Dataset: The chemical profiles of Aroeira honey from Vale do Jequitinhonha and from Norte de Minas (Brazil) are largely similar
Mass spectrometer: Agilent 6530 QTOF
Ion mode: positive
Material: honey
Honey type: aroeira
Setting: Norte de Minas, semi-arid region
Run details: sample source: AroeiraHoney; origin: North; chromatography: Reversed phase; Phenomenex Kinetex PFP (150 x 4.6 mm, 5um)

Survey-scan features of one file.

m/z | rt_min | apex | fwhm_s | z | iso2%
1108.324 | 2.59 | 1.2e3 | 6 | - | -
1262.388 | 2.59 | 1.1e3 | 7 | - | -
720.140 | 2.59 | 1.1e3 | 7 | - | -
821.253 | 2.59 | 1.1e3 | 4 | - | -
279.158 | 2.59 | 1.0e3 | 3 | - | -
536.222 | 2.59 | 9.1e2 | 4 | - | -
356.146 | 2.60 | 2.7e3 | 4 | - | -
1101.348 | 2.60 | 2.5e3 | 7 | 1 | -
930.293 | 2.60 | 1.7e3 | 7 | - | -
1181.362 | 2.60 | 1.5e3 | 5 | - | -
526.144 | 2.60 | 1.4e3 | 6 | - | -
778.730 | 2.60 | 1.2e3 | 5 | - | -
1352.922 | 2.60 | 1.1e3 | 4 | - | -
1190.369 | 2.61 | 3.1e3 | 7 | 1 | -
1175.369 | 2.61 | 2.0e3 | 7 | - | -
245.161 | 2.61 | 1.4e3 | 4 | - | -
1035.302 | 2.61 | 1.3e3 | 4 | - | -
1182.883 | 2.61 | 1.1e3 | 5 | 2 | -
1319.408 | 2.61 | 1.1e3 | 2 | - | -
1443.453 | 2.61 | 1.0e3 | 5 | - | -
1288.388 | 2.62 | 2.9e3 | 4 | 2 | -
1271.392 | 2.62 | 1.8e3 | 5 | 2 | -
1263.401 | 2.62 | 9.8e2 | 7 | - | -
1279.378 | 2.62 | 9.6e2 | 3 | 2 | -
708.224 | 2.63 | 1.7e3 | 3 | - | -
1199.361 | 2.63 | 1.4e3 | 6 | - | -
1352.421 | 2.63 | 1.3e3 | 5 | 1 | -
1355.434 | 2.63 | 1.2e3 | 3 | - | -
1337.421 | 2.63 | 1.2e3 | 8 | - | -
773.106 | 2.63 | 9.7e2 | 5 | - | -
1030.321 | 2.64 | 2.0e3 | 5 | - | -
692.193 | 2.64 | 1.4e3 | 8 | - | -
1532.987 | 2.64 | 1.3e3 | 3 | 2 | -
783.226 | 2.64 | 1.2e3 | 4 | - | -
1035.804 | 2.64 | 1.1e3 | 4 | - | -
1030.819 | 2.64 | 1.1e3 | 2 | - | -
782.291 | 2.64 | 3.6e3 | 4 | 1 | -
1198.359 | 2.64 | 1.6e3 | 6 | 2 | -
165.054 | 2.64 | 1.2e3 | 6 | - | -
1117.330 | 2.65 | 3.4e3 | 6 | 2 | -
1063.264 | 2.65 | 3.3e3 | 5 | 1 | -
1101.852 | 2.65 | 2.1e3 | 7 | 2 | -
1361.427 | 2.65 | 1.8e3 | 5 | 2 | -
140.069 | 2.65 | 1.5e3 | 5 | - | -
867.249 | 2.65 | 1.2e3 | 4 | - | -
1369.416 | 2.65 | 1.1e3 | 4 | 2 | -
179.070 | 2.65 | 1.0e3 | 4 | - | -
705.188 | 2.66 | 3.3e3 | 11 | 1 | -
849.268 | 2.66 | 2.7e3 | 9 | 1 | -
280.092 | 2.66 | 2.7e3 | 8 | - | -
1190.872 | 2.66 | 2.5e3 | 8 | - | -
533.146 | 2.66 | 2.5e3 | 8 | 2 | -
901.214 | 2.66 | 2.4e3 | 5 | 1 | -
451.610 | 2.66 | 2.1e3 | 4 | - | -
524.225 | 2.66 | 1.9e3 | 7 | - | -
619.114 | 2.66 | 1.0e3 | 3 | - | -
331.060 | 2.67 | 2.6e3 | 12 | - | -
439.053 | 2.67 | 2.5e3 | 10 | - | -
613.164 | 2.67 | 2.4e3 | 10 | 2 | -
305.083 | 2.67 | 2.3e3 | 4 | - | -
218.102 | 2.67 | 1.6e3 | 3 | - | -
597.688 | 2.67 | 1.5e3 | 3 | 2 | -
250.131 | 2.67 | 1.3e3 | 5 | - | -
282.108 | 2.67 | 1.2e3 | 4 | - | -
345.104 | 2.67 | 1.1e3 | 4 | - | -
770.248 | 2.67 | 9.6e2 | 5 | - | -
740.161 | 2.67 | 9.1e2 | 4 | - | -
409.131 | 2.68 | 3.1e3 | 7 | - | -
354.108 | 2.68 | 3.0e3 | 9 | 2 | -
142.086 | 2.68 | 2.6e3 | 5 | - | -
614.682 | 2.68 | 2.2e3 | 6 | - | -
486.186 | 2.68 | 1.9e3 | 6 | - | -
353.595 | 2.68 | 1.8e3 | 5 | - | -
511.127 | 2.68 | 1.8e3 | 3 | - | -
379.033 | 2.68 | 1.7e3 | 12 | - | -
295.014 | 2.68 | 1.5e3 | 3 | - | -
549.093 | 2.68 | 1.5e3 | 7 | - | -
286.091 | 2.68 | 1.5e3 | 7 | - | -
313.051 | 2.68 | 1.5e3 | 9 | - | -
396.186 | 2.68 | 1.4e3 | 8 | - | -
263.566 | 2.68 | 1.3e3 | 4 | - | -
382.143 | 2.68 | 1.3e3 | 5 | - | -
407.107 | 2.68 | 1.3e3 | 5 | - | -
364.098 | 2.68 | 1.3e3 | 3 | - | -
680.204 | 2.68 | 1.2e3 | 4 | - | -
287.125 | 2.68 | 1.2e3 | 3 | - | -
721.145 | 2.68 | 1.2e3 | 5 | - | -
508.165 | 2.68 | 1.2e3 | 16 | - | -
346.109 | 2.68 | 1.1e3 | 4 | - | -
288.109 | 2.68 | 1.1e3 | 4 | - | -
522.206 | 2.68 | 1.1e3 | 4 | - | -
469.067 | 2.68 | 1.0e3 | 9 | - | -
364.160 | 2.68 | 9.8e2 | 4 | - | -
174.113 | 2.69 | 3.7e3 | 3 | - | -
292.139 | 2.69 | 3.7e3 | 15 | - | -
378.176 | 2.69 | 2.7e3 | 4 | - | -
271.042 | 2.69 | 1.9e3 | 10 | - | -
159.022 | 2.69 | 1.5e3 | 3 | - | -
316.114 | 2.69 | 1.5e3 | 3 | - | -
127.071 | 2.69 | 1.4e3 | 11 | - | -
416.162 | 2.69 | 1.4e3 | 3 | - | -
492.192 | 2.69 | 1.3e3 | 2 | - | -
211.061 | 2.69 | 1.2e3 | 8 | - | -
109.065 | 2.69 | 9.4e2 | 11 | - | -
1047.291 | 2.70 | 3.1e3 | 5 | 1 | -
337.022 | 2.70 | 3.0e3 | 14 | - | -
428.118 | 2.70 | 2.4e3 | 4 | - | -
257.057 | 2.70 | 2.2e3 | 6 | - | -
761.225 | 2.70 | 2.1e3 | 4 | 2 | -
289.052 | 2.70 | 2.0e3 | 18 | - | -
188.091 | 2.70 | 1.8e3 | 5 | - | -
275.995 | 2.70 | 1.8e3 | 8 | - | -
279.001 | 2.70 | 1.7e3 | 4 | - | -
112.991 | 2.70 | 1.7e3 | 13 | - | -
280.050 | 2.70 | 1.5e3 | 3 | - | -
361.079 | 2.70 | 1.5e3 | 5 | - | -
156.101 | 2.70 | 1.4e3 | 5 | - | -
205.029 | 2.70 | 1.3e3 | 5 | - | -
305.136 | 2.70 | 1.3e3 | 6 | - | -
376.163 | 2.70 | 1.3e3 | 6 | - | -
274.062 | 2.70 | 1.2e3 | 5 | - | -
246.135 | 2.70 | 1.2e3 | 4 | - | -
412.180 | 2.70 | 1.0e3 | 4 | - | -
264.076 | 2.70 | 3.7e3 | 7 | 2 | -
641.099 | 2.70 | 2.7e3 | 6 | - | -
581.098 | 2.70 | 2.1e3 | 10 | - | -
513.121 | 2.70 | 2.1e3 | 5 | - | -
657.072 | 2.70 | 1.7e3 | 5 | - | -
146.117 | 2.70 | 1.5e3 | 4 | - | -
369.030 | 2.70 | 1.5e3 | 9 | - | -
184.094 | 2.70 | 1.4e3 | 4 | - | -
649.125 | 2.70 | 1.1e3 | 7 | - | -
396.037 | 2.70 | 1.1e3 | 7 | - | -
387.092 | 2.70 | 1.0e3 | 12 | - | -
129.015 | 2.70 | 9.6e2 | 5 | - | -
277.051 | 2.71 | 3.2e3 | 7 | - | -
116.047 | 2.71 | 2.6e3 | 2 | - | -
739.161 | 2.71 | 2.5e3 | 8 | - | -
664.205 | 2.71 | 2.5e3 | 2 | - | -
229.029 | 2.71 | 2.2e3 | 13 | - | -
125.047 | 2.71 | 1.8e3 | 4 | - | -
502.153 | 2.71 | 1.7e3 | 2 | - | -
615.183 | 2.71 | 1.5e3 | 4 | - | -
589.128 | 2.71 | 1.5e3 | 8 | - | -
183.050 | 2.71 | 1.5e3 | 12 | - | -
211.018 | 2.71 | 1.4e3 | 4 | - | -
198.114 | 2.71 | 1.3e3 | 3 | - | -
202.107 | 2.71 | 1.1e3 | 10 | - | -
444.627 | 2.71 | 1.1e3 | 4 | - | -
182.997 | 2.72 | 3.4e3 | 19 | - | -
295.010 | 2.72 | 2.2e3 | 5 | - | -
130.085 | 2.72 | 2.0e3 | 4 | - | -
301.052 | 2.72 | 1.7e3 | 6 | - | -
759.161 | 2.72 | 1.5e3 | 10 | - | -
205.056 | 2.72 | 1.5e3 | 6 | - | -
387.040 | 2.72 | 1.5e3 | 8 | - | -
273.030 | 2.72 | 1.2e3 | 6 | - | -
228.978 | 2.72 | 1.1e3 | 4 | - | -
723.187 | 2.72 | 1.1e3 | 7 | - | -
210.968 | 2.72 | 1.0e3 | 11 | - | -
381.142 | 2.73 | 3.4e3 | 14 | - | -
234.990 | 2.73 | 3.4e3 | 22 | - | -
307.011 | 2.73 | 3.2e3 | 12 | - | -
146.023 | 2.73 | 3.1e3 | 9 | - | -
152.986 | 2.73 | 2.6e3 | 21 | - | -
203.097 | 2.73 | 2.2e3 | 6 | - | -
199.020 | 2.73 | 1.9e3 | 5 | - | -
585.111 | 2.73 | 1.8e3 | 9 | - | -
114.997 | 2.73 | 1.7e3 | 6 | - | -
247.079 | 2.73 | 1.6e3 | 6 | - | -
369.079 | 2.73 | 1.5e3 | 6 | - | -
156.960 | 2.73 | 1.3e3 | 7 | - | -
885.238 | 2.73 | 1.1e3 | 6 | - | -
141.011 | 2.73 | 1.1e3 | 9 | - | -
921.215 | 2.73 | 1.0e3 | 4 | - | -
231.018 | 2.73 | 1.0e3 | 6 | - | -
187.019 | 2.74 | 3.6e3 | 22 | - | -
291.040 | 2.74 | 2.9e3 | 12 | - | -
173.029 | 2.74 | 2.9e3 | 14 | - | -
289.001 | 2.74 | 2.8e3 | 8 | - | -
182.535 | 2.74 | 1.9e3 | 6 | - | -
233.120 | 2.74 | 1.9e3 | 6 | - | -
243.016 | 2.74 | 1.6e3 | 10 | - | -
435.018 | 2.74 | 1.6e3 | 10 | - | -
453.028 | 2.74 | 1.4e3 | 14 | - | -
137.017 | 2.74 | 1.4e3 | 8 | - | -
136.992 | 2.74 | 1.1e3 | 8 | - | -
595.071 | 2.74 | 1.0e3 | 4 | - | -
599.105 | 2.74 | 9.8e2 | 3 | - | -
433.020 | 2.75 | 3.4e3 | 12 | - | -
161.029 | 2.75 | 2.5e3 | 11 | - | -
122.096 | 2.75 | 2.3e3 | 5 | - | -
140.986 | 2.75 | 2.2e3 | 23 | - | -
276.145 | 2.75 | 1.9e3 | 22 | - | -
200.546 | 2.75 | 1.7e3 | 7 | - | -
252.955 | 2.75 | 1.6e3 | 4 | - | -
218.980 | 2.75 | 1.4e3 | 5 | - | -
153.052 | 2.75 | 1.3e3 | 5 | - | -
156.957 | 2.75 | 1.2e3 | 29 | - | -
145.010 | 2.75 | 3.1e3 | 20 | - | -
597.110 | 2.75 | 2.2e3 | 18 | - | -
417.048 | 2.75 | 1.9e3 | 15 | - | -
241.029 | 2.75 | 1.8e3 | 18 | - | -
301.049 | 2.75 | 1.8e3 | 12 | - | -
495.020 | 2.75 | 1.6e3 | 6 | - | -
423.077 | 2.75 | 1.1e3 | 3 | - | -
144.022 | 2.75 | 1.1e3 | 5 | - | -
213.009 | 2.75 | 9.8e2 | 5 | - | -
451.031 | 2.76 | 2.3e3 | 24 | - | -
100.932 | 2.76 | 1.3e3 | 9 | - | -
129.072 | 2.76 | 1.0e3 | 9 | - | -
140.023 | 2.76 | 1.0e3 | 8 | - | -
265.023 | 2.77 | 2.2e3 | 4 | - | -
265.052 | 2.77 | 1.5e3 | 10 | - | -
161.060 | 2.77 | 1.4e3 | 19 | - | -
332.962 | 2.77 | 1.3e3 | 5 | - | -
310.139 | 2.77 | 9.9e2 | 6 | - | -
170.034 | 2.78 | 1.7e3 | 9 | - | -
139.017 | 2.78 | 1.4e3 | 5 | - | -
293.172 | 2.78 | 9.7e2 | 7 | - | -
377.104 | 2.79 | 1.5e3 | 5 | - | -
252.958 | 2.79 | 1.5e3 | 7 | - | -
217.027 | 2.79 | 1.1e3 | 12 | - | -
247.081 | 2.79 | 1.1e3 | 9 | - | -
243.062 | 2.79 | 1.0e3 | 11 | - | -
166.084 | 2.80 | 2.8e3 | 8 | - | -
309.050 | 2.80 | 2.6e3 | 9 | - | -
128.986 | 2.80 | 2.4e3 | 8 | - | -
233.118 | 2.80 | 2.3e3 | 5 | - | -
198.090 | 2.80 | 1.8e3 | 15 | - | -
253.069 | 2.80 | 1.4e3 | 9 | - | -
739.171 | 2.80 | 1.1e3 | 5 | - | -
176.033 | 2.80 | 1.1e3 | 3 | - | -
167.026 | 2.81 | 2.3e3 | 11 | - | -
133.050 | 2.81 | 2.0e3 | 11 | - | -
101.007 | 2.81 | 1.9e3 | 13 | - | -
152.024 | 2.81 | 1.8e3 | 8 | - | -
325.023 | 2.81 | 1.7e3 | 9 | - | -
207.030 | 2.81 | 1.6e3 | 22 | - | -
295.061 | 2.81 | 1.6e3 | 10 | - | -
129.054 | 2.81 | 1.2e3 | 12 | - | -
173.006 | 2.81 | 1.1e3 | 5 | - | -
129.009 | 2.81 | 9.3e2 | 8 | - | -
190.090 | 2.81 | 2.7e3 | 8 | - | -
295.015 | 2.81 | 2.0e3 | 5 | - | -
422.167 | 2.81 | 1.8e3 | 15 | - | -
159.024 | 2.81 | 1.7e3 | 10 | - | -
368.114 | 2.81 | 1.7e3 | 4 | - | -
116.012 | 2.81 | 1.5e3 | 4 | - | -
168.958 | 2.81 | 1.5e3 | 18 | - | -
325.071 | 2.81 | 1.3e3 | 17 | - | -
230.055 | 2.82 | 2.6e3 | 5 | - | -
321.050 | 2.82 | 2.1e3 | 16 | - | -
397.093 | 2.82 | 2.1e3 | 6 | - | -
479.047 | 2.82 | 1.7e3 | 17 | - | -
627.121 | 2.82 | 1.2e3 | 6 | - | -
324.088 | 2.82 | 1.1e3 | 9 | - | -
607.115 | 2.82 | 1.0e3 | 3 | - | -
351.065 | 2.82 | 1.0e3 | 3 | - | -
350.111 | 2.82 | 9.9e2 | 7 | - | -
527.067 | 2.82 | 9.8e2 | 3 | - | -
591.144 | 2.82 | 9.3e2 | 5 | - | -
185.039 | 2.83 | 3.3e3 | 18 | - | -
307.061 | 2.83 | 3.1e3 | 8 | - | -
124.992 | 2.83 | 2.5e3 | 23 | - | -
300.980 | 2.83 | 1.5e3 | 5 | - | -
231.085 | 2.83 | 1.5e3 | 9 | - | -
427.075 | 2.83 | 1.4e3 | 19 | - | -
127.071 | 2.83 | 1.2e3 | 5 | - | -
129.051 | 2.83 | 1.2e3 | 5 | - | -
201.038 | 2.83 | 1.1e3 | 6 | - | -
287.073 | 2.83 | 1.1e3 | 11 | - | -
243.019 | 2.83 | 9.9e2 | 4 | - | -
189.038 | 2.83 | 9.5e2 | 6 | - | -
157.050 | 2.83 | 9.3e2 | 5 | - | -
224.099 | 2.83 | 9.2e2 | 4 | - | -
110.048 | 2.84 | 3.2e3 | 8 | - | -
249.030 | 2.84 | 2.5e3 | 10 | - | -
465.068 | 2.84 | 2.2e3 | 7 | - | -
205.030 | 2.84 | 1.5e3 | 11 | - | -
411.090 | 2.84 | 1.5e3 | 9 | - | -
257.060 | 2.84 | 1.2e3 | 5 | - | -
234.148 | 2.84 | 1.2e3 | 4 | - | -
347.146 | 2.84 | 1.1e3 | 4 | - | -
215.549 | 2.84 | 9.3e2 | 5 | - | -
319.100 | 2.85 | 3.4e3 | 20 | - | -
301.012 | 2.85 | 1.2e3 | 9 | - | -
200.546 | 2.85 | 1.2e3 | 10 | - | -
113.023 | 2.85 | 1.2e3 | 14 | - | -
142.993 | 2.85 | 1.0e3 | 8 | - | -
499.153 | 2.85 | 1.0e3 | 3 | - | -
362.980 | 2.85 | 9.3e2 | 3 | - | -
146.053 | 2.85 | 9.3e2 | 5 | - | -
137.021 | 2.86 | 1.4e3 | 6 | - | -
243.016 | 2.86 | 1.2e3 | 5 | - | -
257.055 | 2.86 | 1.1e3 | 4 | - | -
361.083 | 2.86 | 1.0e3 | 6 | - | -
307.104 | 2.86 | 9.2e2 | 8 | - | -
130.992 | 2.86 | 2.0e3 | 33 | - | -
110.070 | 2.86 | 1.9e3 | 11 | - | -
319.062 | 2.86 | 1.5e3 | 12 | - | -
198.110 | 2.86 | 1.3e3 | 5 | - | -
123.045 | 2.86 | 1.0e3 | 4 | - | -
137.013 | 2.86 | 9.4e2 | 8 | - | -
258.110 | 2.87 | 3.2e3 | 8 | - | -
541.173 | 2.87 | 2.7e3 | 11 | - | -
272.966 | 2.87 | 2.0e3 | 20 | - | -
274.129 | 2.87 | 1.2e3 | 10 | - | -
176.968 | 2.87 | 1.2e3 | 13 | - | -
110.011 | 2.87 | 1.1e3 | 11 | - | -
335.133 | 2.87 | 1.1e3 | 10 | - | -
141.055 | 2.87 | 1.1e3 | 23 | - | -
309.125 | 2.87 | 9.8e2 | 9 | - | -
219.018 | 2.88 | 3.3e3 | 26 | - | -
174.991 | 2.88 | 1.5e3 | 7 | - | -
252.954 | 2.88 | 1.4e3 | 5 | - | -
295.012 | 2.88 | 1.4e3 | 4 | - | -
271.038 | 2.88 | 1.1e3 | 8 | - | -
435.015 | 2.88 | 9.2e2 | 4 | - | -
280.062 | 2.89 | 1.3e3 | 3 | - | -
364.090 | 2.89 | 1.1e3 | 8 | - | -
223.063 | 2.89 | 1.1e3 | 8 | - | -
436.056 | 2.89 | 1.1e3 | 5 | - | -
381.140 | 2.90 | 3.2e3 | 5 | 1 | -
122.097 | 2.90 | 2.5e3 | 8 | - | -
258.134 | 2.90 | 1.9e3 | 10 | - | -
453.155 | 2.90 | 1.5e3 | 22 | - | -
452.147 | 2.90 | 1.3e3 | 19 | - | -
301.046 | 2.90 | 1.2e3 | 8 | - | -
279.039 | 2.91 | 2.5e3 | 16 | - | -
437.127 | 2.91 | 1.3e3 | 11 | - | -
333.078 | 2.91 | 1.2e3 | 4 | - | -
113.059 | 2.91 | 1.0e3 | 22 | - | -
175.017 | 2.91 | 9.8e2 | 4 | - | -
188.971 | 2.91 | 9.5e2 | 4 | - | -
361.088 | 2.91 | 9.3e2 | 4 | - | -
497.057 | 2.91 | 2.4e3 | 21 | - | -
161.022 | 2.91 | 1.0e3 | 3 | - | -
415.078 | 2.92 | 1.5e3 | 5 | - | -
252.957 | 2.93 | 1.6e3 | 5 | - | -
347.147 | 2.93 | 1.2e3 | 3 | - | -
114.970 | 2.93 | 1.0e3 | 8 | - | -
511.164 | 2.93 | 1.0e3 | 17 | - | -
211.021 | 2.93 | 9.6e2 | 5 | - | -
111.008 | 2.93 | 9.6e2 | 2 | - | -
272.963 | 2.94 | 1.7e3 | 13 | - | -
280.136 | 2.94 | 1.6e3 | 6 | - | -
263.058 | 2.94 | 1.5e3 | 4 | - | -
360.155 | 2.94 | 1.4e3 | 7 | - | -
331.063 | 2.94 | 1.3e3 | 6 | - | -
377.105 | 2.94 | 1.1e3 | 9 | - | -
228.085 | 2.94 | 9.3e2 | 4 | - | -
185.042 | 2.95 | 2.3e3 | 5 | - | -
437.055 | 2.95 | 2.1e3 | 23 | - | -
136.075 | 2.95 | 1.9e3 | 5 | - | -
126.970 | 2.95 | 1.7e3 | 24 | - | -
139.057 | 2.95 | 1.7e3 | 6 | - | -
198.114 | 2.95 | 1.6e3 | 12 | - | -
399.080 | 2.95 | 1.2e3 | 10 | - | -
301.016 | 2.95 | 1.1e3 | 20 | - | -
131.930 | 2.95 | 1.0e3 | 7 | - | -
180.066 | 2.96 | 2.2e3 | 6 | - | -
332.967 | 2.96 | 2.0e3 | 15 | - | -
203.093 | 2.96 | 2.0e3 | 7 | - | -
126.055 | 2.96 | 1.9e3 | 7 | - | -
108.081 | 2.96 | 1.5e3 | 6 | - | -
218.122 | 2.96 | 1.3e3 | 5 | - | -
423.110 | 2.96 | 1.2e3 | 5 | - | -
316.995 | 2.97 | 3.1e3 | 32 | - | -
296.125 | 2.97 | 2.1e3 | 9 | - | -
182.081 | 2.97 | 1.7e3 | 10 | - | -
189.013 | 2.97 | 1.4e3 | 10 | - | -
271.083 | 2.97 | 1.2e3 | 6 | - | -
142.992 | 2.97 | 1.1e3 | 17 | - | -
165.020 | 2.97 | 1.0e3 | 4 | - | -
254.994 | 2.97 | 1.8e3 | 30 | - | -
273.058 | 2.97 | 1.8e3 | 4 | - | -
244.943 | 2.97 | 1.7e3 | 24 | - | -
350.116 | 2.97 | 9.8e2 | 12 | - | -
159.023 | 2.98 | 1.6e3 | 17 | - | -
242.100 | 2.98 | 1.4e3 | 4 | - | -
109.102 | 2.98 | 1.1e3 | 11 | - | -
346.082 | 2.98 | 1.1e3 | 4 | - | -
129.055 | 2.98 | 9.5e2 | 14 | - | -
145.009 | 2.99 | 2.0e3 | 15 | - | -
174.989 | 2.99 | 1.6e3 | 8 | - | -
322.148 | 2.99 | 1.5e3 | 5 | - | -
336.098 | 2.99 | 1.4e3 | 5 | - | -
180.977 | 2.99 | 1.2e3 | 4 | - | -
198.111 | 2.99 | 9.4e2 | 3 | - | -
161.027 | 3.00 | 1.5e3 | 5 | - | -
100.933 | 3.00 | 1.5e3 | 13 | - | -
393.100 | 3.00 | 1.4e3 | 28 | - | -
247.077 | 3.00 | 1.3e3 | 7 | - | -
188.970 | 3.00 | 1.0e3 | 5 | - | -
467.139 | 3.00 | 1.0e3 | 8 | - | -
154.121 | 3.00 | 9.7e2 | 4 | - | -
155.090 | 3.01 | 2.4e3 | 8 | - | -
259.079 | 3.01 | 1.6e3 | 14 | - | -
150.076 | 3.01 | 1.2e3 | 7 | - | -
